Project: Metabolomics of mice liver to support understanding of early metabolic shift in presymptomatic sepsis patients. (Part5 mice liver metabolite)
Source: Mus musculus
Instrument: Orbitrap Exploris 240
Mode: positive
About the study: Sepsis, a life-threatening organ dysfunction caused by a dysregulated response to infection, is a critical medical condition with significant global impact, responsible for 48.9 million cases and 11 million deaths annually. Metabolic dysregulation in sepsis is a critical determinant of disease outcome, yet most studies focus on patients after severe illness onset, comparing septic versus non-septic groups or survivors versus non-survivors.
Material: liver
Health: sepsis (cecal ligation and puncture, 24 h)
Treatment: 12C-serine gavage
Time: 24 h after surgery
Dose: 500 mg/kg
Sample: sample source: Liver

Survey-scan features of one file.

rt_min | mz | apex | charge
9.19 | 572.436 | 1.8e5 | -
9.19 | 186.149 | 1.3e5 | -
9.20 | 308.280 | 5.9e5 | -
9.20 | 427.267 | 5.4e5 | -
9.20 | 326.378 | 4.1e5 | -
9.20 | 835.390 | 4.0e5 | -
9.20 | 709.084 | 4.0e5 | -
9.20 | 749.453 | 2.5e5 | -
9.20 | 440.358 | 2.5e5 | -
9.20 | 387.274 | 2.2e5 | -
9.20 | 484.384 | 2.1e5 | -
9.20 | 784.148 | 2.0e5 | -
9.20 | 830.212 | 1.6e5 | -
9.20 | 313.274 | 1.4e5 | -
9.21 | 746.615 | 9.6e5 | -
9.21 | 788.205 | 6.0e5 | -
9.21 | 834.215 | 5.9e5 | -
9.21 | 746.772 | 5.8e5 | -
9.21 | 335.279 | 5.1e5 | -
9.21 | 352.306 | 4.9e5 | -
9.21 | 422.311 | 2.1e5 | -
9.22 | 746.668 | 8.6e5 | 1
9.22 | 886.227 | 4.7e5 | -
9.22 | 834.098 | 4.4e5 | -
9.22 | 396.332 | 3.7e5 | -
9.22 | 834.624 | 2.4e5 | -
9.22 | 788.316 | 2.0e5 | -
9.22 | 746.982 | 1.9e5 | -
9.23 | 788.038 | 9.3e5 | -
9.23 | 746.457 | 8.9e5 | -
9.23 | 787.816 | 7.0e5 | -
9.23 | 746.404 | 5.5e5 | -
9.23 | 675.557 | 4.4e5 | -
9.23 | 747.509 | 3.8e5 | -
9.23 | 710.434 | 3.3e5 | -
9.23 | 705.883 | 3.0e5 | -
9.23 | 675.605 | 2.9e5 | -
9.23 | 945.443 | 2.4e5 | -
9.23 | 945.642 | 2.0e5 | -
9.23 | 300.290 | 2.0e5 | -
9.23 | 711.930 | 1.9e5 | -
9.23 | 172.153 | 1.4e5 | -
9.23 | 237.221 | 1.3e5 | -
9.24 | 746.721 | 7.9e5 | 1
9.24 | 709.134 | 6.4e5 | -
9.24 | 787.759 | 5.6e5 | 3
9.24 | 834.039 | 5.2e5 | -
9.24 | 746.827 | 5.1e5 | -
9.24 | 886.604 | 4.4e5 | -
9.24 | 830.038 | 3.8e5 | -
9.24 | 788.259 | 3.8e5 | -
9.24 | 710.534 | 2.8e5 | -
9.24 | 637.469 | 2.7e5 | -
9.24 | 784.036 | 2.5e5 | -
9.25 | 709.185 | 9.7e5 | -
9.25 | 834.334 | 7.4e5 | 1
9.25 | 886.415 | 5.1e5 | -
9.25 | 834.450 | 4.9e5 | -
9.25 | 318.244 | 4.6e5 | -
9.25 | 886.289 | 4.6e5 | -
9.25 | 886.542 | 3.7e5 | -
9.25 | 372.347 | 3.3e5 | -
9.25 | 945.310 | 3.2e5 | -
9.25 | 415.210 | 3.2e5 | -
9.25 | 787.703 | 3.1e5 | -
9.25 | 503.205 | 3.1e5 | -
9.25 | 886.477 | 3.1e5 | -
9.25 | 749.557 | 2.6e5 | -
9.25 | 748.824 | 2.3e5 | -
9.25 | 115.039 | 1.6e5 | -
9.26 | 787.871 | 7.3e5 | -
9.26 | 363.311 | 7.0e5 | -
9.26 | 385.293 | 4.9e5 | -
9.26 | 109.101 | 4.8e5 | -
9.26 | 675.701 | 4.6e5 | -
9.26 | 95.086 | 4.5e5 | -
9.26 | 747.614 | 4.2e5 | -
9.26 | 886.353 | 3.8e5 | -
9.26 | 574.449 | 3.7e5 | -
9.26 | 301.218 | 3.6e5 | -
9.26 | 746.351 | 3.4e5 | -
9.26 | 201.185 | 3.4e5 | -
9.26 | 323.200 | 3.3e5 | -
9.26 | 746.880 | 3.2e5 | -
9.26 | 306.264 | 3.1e5 | -
9.26 | 789.148 | 3.1e5 | -
9.26 | 203.081 | 1.8e5 | -
9.26 | 377.253 | 1.6e5 | -
9.27 | 709.235 | 8.0e5 | -
9.27 | 834.507 | 7.0e5 | -
9.27 | 834.393 | 6.0e5 | -
9.27 | 709.335 | 5.6e5 | -
9.27 | 310.238 | 4.3e5 | -
9.27 | 886.104 | 3.1e5 | -
9.27 | 637.970 | 2.0e5 | -
9.27 | 394.353 | 1.5e5 | -
9.28 | 268.227 | 9.6e5 | -
9.28 | 709.285 | 8.5e5 | 1
9.28 | 191.179 | 8.3e5 | -
9.28 | 837.504 | 2.6e5 | -
9.29 | 233.190 | 3.2e5 | -
9.29 | 834.568 | 2.9e5 | -
9.31 | 373.306 | 6.6e5 | 1
9.32 | 645.467 | 1.2e5 | -
9.32 | 288.922 | 1.0e5 | -
9.33 | 214.217 | 1.6e5 | -
9.33 | 115.038 | 1.5e5 | -
9.34 | 429.319 | 7.0e5 | -
9.34 | 387.274 | 6.9e5 | 1
9.34 | 531.258 | 4.1e5 | 1
9.34 | 128.107 | 1.1e5 | -
9.35 | 407.337 | 1.5e5 | -
9.36 | 300.290 | 1.2e5 | -
9.37 | 542.324 | 2.3e5 | -
9.37 | 215.093 | 1.2e5 | -
9.38 | 247.227 | 4.4e5 | -
9.38 | 383.304 | 1.7e5 | -
9.38 | 355.285 | 1.4e5 | -
9.38 | 763.472 | 1.1e5 | -
9.39 | 623.453 | 2.0e5 | 2
9.39 | 366.865 | 1.1e5 | -
9.39 | 211.133 | 9.5e4 | -
9.40 | 341.305 | 9.9e5 | 1
9.40 | 575.284 | 1.3e5 | -
9.40 | 275.258 | 1.0e5 | -
9.40 | 85.065 | 9.5e4 | -
9.41 | 405.285 | 7.4e5 | 1
9.41 | 271.190 | 4.3e5 | -
9.41 | 473.345 | 2.3e5 | -
9.41 | 392.288 | 9.9e4 | -
9.42 | 397.271 | 5.4e5 | 1
9.42 | 344.226 | 3.1e5 | -
9.42 | 615.456 | 2.7e5 | -
9.42 | 288.217 | 2.3e5 | -
9.42 | 293.173 | 2.2e5 | -
9.42 | 741.458 | 1.9e5 | -
9.42 | 413.251 | 1.6e5 | -
9.42 | 115.039 | 1.4e5 | -
9.42 | 387.214 | 9.4e4 | -
9.44 | 267.268 | 1.6e5 | -
9.44 | 349.181 | 1.3e5 | -
9.44 | 402.339 | 1.2e5 | -
9.44 | 168.919 | 9.5e4 | -
9.44 | 267.195 | 8.4e4 | -
9.44 | 223.169 | 8.2e4 | -
9.45 | 697.432 | 5.2e5 | 2
9.45 | 518.324 | 2.6e5 | -
9.45 | 719.445 | 2.4e5 | 2
9.45 | 364.227 | 2.2e5 | -
9.45 | 175.090 | 8.9e4 | -
9.45 | 121.101 | 8.7e4 | -
9.46 | 675.419 | 6.1e5 | 2
9.46 | 393.309 | 2.3e5 | -
9.46 | 390.358 | 1.8e5 | -
9.46 | 195.138 | 1.1e5 | -
9.46 | 520.333 | 9.9e4 | -
9.46 | 115.075 | 9.7e4 | -
9.46 | 396.332 | 8.7e4 | -
9.46 | 206.089 | 8.2e4 | -
9.46 | 163.075 | 7.9e4 | -
9.47 | 653.406 | 8.1e5 | 2
9.47 | 209.190 | 1.4e5 | -
9.47 | 139.112 | 7.9e4 | -
9.48 | 263.889 | 1.0e5 | -
9.49 | 214.216 | 1.4e5 | -
9.49 | 294.920 | 8.6e4 | -
9.49 | 84.044 | 8.3e4 | -
9.50 | 704.516 | 1.5e5 | -
9.50 | 615.957 | 1.4e5 | -
9.50 | 513.322 | 1.1e5 | -
9.51 | 258.243 | 9.8e5 | 1
9.51 | 660.489 | 1.6e5 | -
9.51 | 129.052 | 1.0e5 | -
9.52 | 616.462 | 2.8e5 | -
9.52 | 601.440 | 1.7e5 | -
9.52 | 235.169 | 1.1e5 | -
9.52 | 432.280 | 1.0e5 | -
9.53 | 269.209 | 3.2e5 | -
9.53 | 280.225 | 2.6e5 | -
9.53 | 264.253 | 2.6e5 | -
9.53 | 572.437 | 2.4e5 | -
9.53 | 298.310 | 8.9e4 | -
9.55 | 425.215 | 1.0e6 | 1
9.55 | 329.160 | 7.6e5 | -
9.55 | 528.411 | 2.9e5 | -
9.55 | 361.222 | 2.3e5 | -
9.56 | 433.776 | 2.2e5 | 2
9.57 | 680.425 | 8.4e5 | 1
9.57 | 600.468 | 6.2e5 | 1
9.57 | 494.324 | 5.2e5 | -
9.57 | 440.358 | 4.7e5 | -
9.57 | 484.384 | 3.8e5 | -
9.57 | 782.571 | 1.2e5 | -
9.57 | 446.775 | 9.4e4 | -
9.58 | 284.331 | 7.2e5 | 1
9.58 | 308.280 | 5.7e5 | -
9.58 | 396.332 | 5.1e5 | -
9.58 | 335.279 | 4.6e5 | -
9.58 | 352.306 | 4.1e5 | -
9.58 | 279.232 | 1.2e5 | -
9.58 | 491.307 | 1.0e5 | -
9.58 | 72.044 | 1.0e5 | -
9.58 | 268.227 | 9.0e4 | -
9.58 | 193.143 | 8.9e4 | -
9.59 | 936.568 | 4.8e5 | 1
9.59 | 411.261 | 1.1e5 | -
9.60 | 330.337 | 5.5e5 | 1
9.60 | 724.451 | 4.8e5 | 1
9.60 | 644.494 | 2.2e5 | -
9.61 | 892.542 | 7.8e5 | 1
9.61 | 341.172 | 2.7e5 | -
9.61 | 293.209 | 1.2e5 | -
9.62 | 433.274 | 4.3e5 | -
9.62 | 250.178 | 2.4e5 | -
9.62 | 320.243 | 2.0e5 | -
9.62 | 579.426 | 1.7e5 | 2
9.62 | 408.253 | 1.7e5 | -
9.62 | 298.274 | 1.4e5 | -
9.62 | 129.053 | 9.7e4 | -
9.63 | 768.479 | 2.1e5 | -
9.63 | 241.216 | 1.8e5 | -
9.63 | 520.333 | 9.1e4 | -
9.63 | 244.191 | 8.9e4 | -
9.64 | 452.280 | 1.8e5 | -
9.64 | 98.096 | 1.3e5 | -
9.64 | 332.860 | 9.0e4 | -
9.64 | 355.285 | 9.0e4 | -
9.65 | 405.285 | 8.6e5 | 1
9.65 | 375.290 | 4.6e5 | 2
9.65 | 387.274 | 2.3e5 | -
9.65 | 443.241 | 1.8e5 | -
9.65 | 298.347 | 1.6e5 | -
9.65 | 219.174 | 9.8e4 | -
9.67 | 557.414 | 1.7e5 | -
9.67 | 121.101 | 1.5e5 | -
9.67 | 115.037 | 1.2e5 | -
9.67 | 150.027 | 8.8e4 | -
9.68 | 231.159 | 7.0e5 | 1
9.68 | 397.304 | 4.5e5 | 2
9.68 | 139.112 | 2.1e5 | -
9.68 | 199.133 | 2.0e5 | -
9.68 | 332.279 | 1.6e5 | -
9.68 | 675.417 | 1.3e5 | -
9.68 | 541.336 | 1.3e5 | -
9.68 | 125.096 | 1.0e5 | -
9.68 | 225.148 | 9.9e4 | -
9.69 | 301.216 | 1.4e5 | -
9.70 | 628.385 | 8.6e5 | 1
9.70 | 593.442 | 2.5e5 | 2
9.70 | 290.926 | 1.0e5 | -
9.71 | 89.071 | 9.9e4 | -
9.71 | 420.319 | 9.8e4 | -
9.71 | 188.128 | 9.2e4 | -
9.71 | 223.169 | 8.2e4 | -
9.71 | 267.231 | 8.2e4 | -
9.72 | 325.178 | 2.1e5 | -
9.72 | 287.201 | 1.4e5 | -
9.72 | 323.916 | 8.1e4 | -
9.73 | 584.358 | 5.8e5 | 1
9.73 | 318.264 | 5.1e5 | -
9.73 | 372.347 | 4.2e5 | -
9.73 | 540.332 | 3.6e5 | -
9.73 | 394.329 | 2.6e5 | -
9.73 | 177.112 | 1.8e5 | -
9.73 | 71.049 | 1.2e5 | -
9.73 | 332.860 | 9.3e4 | -
9.74 | 444.362 | 3.1e5 | 1
9.74 | 496.306 | 2.4e5 | 1
9.74 | 70.073 | 1.2e5 | -
9.74 | 449.318 | 1.1e5 | -
9.74 | 313.177 | 7.7e4 | -
9.75 | 253.180 | 8.2e4 | -
9.75 | 244.191 | 7.4e4 | -
9.76 | 343.296 | 2.5e5 | -
9.76 | 144.066 | 8.8e4 | -
9.76 | 423.315 | 8.7e4 | -
9.79 | 267.194 | 1.7e5 | -
9.79 | 438.379 | 7.5e4 | -
9.80 | 406.120 | 2.1e5 | -
9.80 | 354.270 | 8.2e4 | -
9.80 | 291.195 | 7.7e4 | -
9.81 | 227.201 | 2.8e5 | -
9.81 | 209.190 | 1.7e5 | -
9.81 | 244.227 | 1.1e5 | -
9.81 | 84.044 | 9.5e4 | -
9.81 | 491.309 | 9.2e4 | -
9.82 | 535.400 | 1.0e5 | -
9.82 | 255.158 | 8.1e4 | -
9.83 | 206.089 | 1.0e5 | -
9.83 | 153.127 | 8.2e4 | -
9.84 | 299.222 | 1.1e5 | -
9.84 | 240.232 | 1.1e5 | -
9.84 | 123.055 | 8.1e4 | -
9.85 | 214.217 | 2.3e5 | -
9.85 | 383.141 | 1.7e5 | -
9.85 | 339.214 | 1.1e5 | -
9.85 | 257.247 | 7.6e4 | -
9.85 | 479.371 | 7.6e4 | -
9.85 | 197.117 | 7.5e4 | -
9.86 | 571.429 | 2.3e5 | 2
9.87 | 301.237 | 1.6e5 | -
9.87 | 273.185 | 9.7e4 | -
9.89 | 494.324 | 1.1e5 | -
9.89 | 512.416 | 7.9e4 | -
9.89 | 233.190 | 7.8e4 | -
9.90 | 343.332 | 7.5e5 | 1
9.90 | 315.253 | 8.7e4 | -
9.90 | 361.222 | 7.8e4 | -
9.91 | 289.237 | 1.5e5 | -
9.91 | 311.219 | 1.5e5 | -
9.91 | 513.387 | 8.8e4 | -
9.91 | 256.300 | 8.4e4 | -
9.91 | 513.322 | 8.2e4 | -
9.91 | 89.085 | 7.7e4 | -
9.91 | 193.122 | 7.5e4 | -
9.92 | 221.117 | 8.9e4 | -
9.92 | 198.185 | 8.8e4 | -
9.93 | 253.216 | 1.9e5 | -
9.93 | 535.335 | 9.3e4 | -
9.93 | 72.044 | 8.6e4 | -
9.93 | 600.698 | 8.1e4 | -
9.94 | 276.290 | 1.3e5 | -
9.94 | 615.454 | 7.9e4 | -
9.94 | 450.307 | 7.7e4 | -
9.95 | 503.822 | 9.5e5 | -
9.95 | 294.920 | 8.6e5 | -
9.95 | 285.242 | 3.1e5 | -
9.95 | 412.378 | 2.0e5 | -
9.95 | 329.211 | 1.8e5 | -
9.95 | 243.195 | 1.5e5 | -
9.95 | 127.112 | 1.4e5 | -
9.95 | 356.352 | 1.3e5 | -
9.95 | 237.221 | 9.3e4 | -
9.95 | 565.855 | 8.2e4 | -
9.96 | 590.322 | 1.6e5 | -
9.96 | 570.421 | 1.5e5 | -
9.96 | 268.227 | 7.5e4 | -
9.97 | 526.395 | 1.7e5 | -
9.97 | 482.369 | 1.2e5 | -
9.98 | 371.101 | 3.6e5 | 1
9.98 | 480.157 | 3.2e5 | -
9.98 | 445.120 | 3.1e5 | -
9.98 | 297.082 | 2.9e5 | -
9.98 | 223.064 | 1.9e5 | -
9.98 | 167.055 | 1.5e5 | -
9.98 | 253.142 | 8.0e4 | -
9.98 | 441.298 | 7.8e4 | -
10.01 | 294.920 | 8.5e5 | -
10.01 | 470.812 | 7.3e5 | -
10.01 | 507.793 | 4.7e5 | -
10.01 | 149.961 | 3.4e5 | -
10.01 | 281.912 | 1.3e5 | -
10.01 | 258.214 | 9.5e4 | -
10.01 | 131.070 | 9.2e4 | -
10.01 | 337.932 | 8.4e4 | -
10.01 | 287.269 | 7.7e4 | -
10.01 | 123.055 | 7.4e4 | -
10.02 | 566.322 | 2.0e5 | -
10.02 | 358.241 | 1.8e5 | -
10.02 | 115.039 | 1.6e5 | -
10.02 | 151.112 | 9.8e4 | -
10.02 | 365.303 | 8.7e4 | -
10.03 | 542.322 | 8.1e5 | 1
10.03 | 400.342 | 1.5e5 | -
10.03 | 482.405 | 8.8e4 | -
10.03 | 285.298 | 8.0e4 | -
10.04 | 367.251 | 1.8e5 | -
10.04 | 348.274 | 1.0e5 | -
10.04 | 548.452 | 9.6e4 | -
10.04 | 113.096 | 8.2e4 | -
10.04 | 152.969 | 8.0e4 | -
10.04 | 649.303 | 7.5e4 | -
10.05 | 294.240 | 3.2e5 | -
10.05 | 353.230 | 3.1e5 | -
10.05 | 549.416 | 2.2e5 | 2
10.05 | 502.293 | 1.9e5 | -
10.05 | 99.080 | 8.8e4 | -
10.06 | 653.406 | 8.3e4 | -
10.06 | 89.085 | 8.3e4 | -
10.06 | 139.075 | 7.5e4 | -
10.07 | 557.348 | 8.9e4 | -
10.08 | 513.322 | 9.9e4 | -
10.08 | 537.535 | 9.3e4 | -
10.09 | 521.829 | 8.9e4 | -
10.09 | 297.279 | 7.5e4 | -
10.12 | 309.240 | 1.1e5 | -
10.13 | 360.363 | 1.7e5 | -
10.13 | 114.066 | 7.7e4 | -
10.13 | 225.185 | 7.6e4 | -
10.13 | 291.195 | 7.4e4 | -
10.14 | 543.340 | 1.3e5 | -
10.14 | 331.889 | 7.8e4 | -
10.14 | 249.206 | 7.6e4 | -
10.15 | 250.214 | 1.5e5 | -
10.16 | 111.080 | 8.5e4 | -
10.16 | 517.778 | 8.3e4 | -
10.16 | 139.112 | 7.9e4 | -
10.17 | 507.793 | 7.9e5 | -
10.17 | 359.243 | 1.2e5 | -
10.17 | 422.311 | 9.2e4 | -
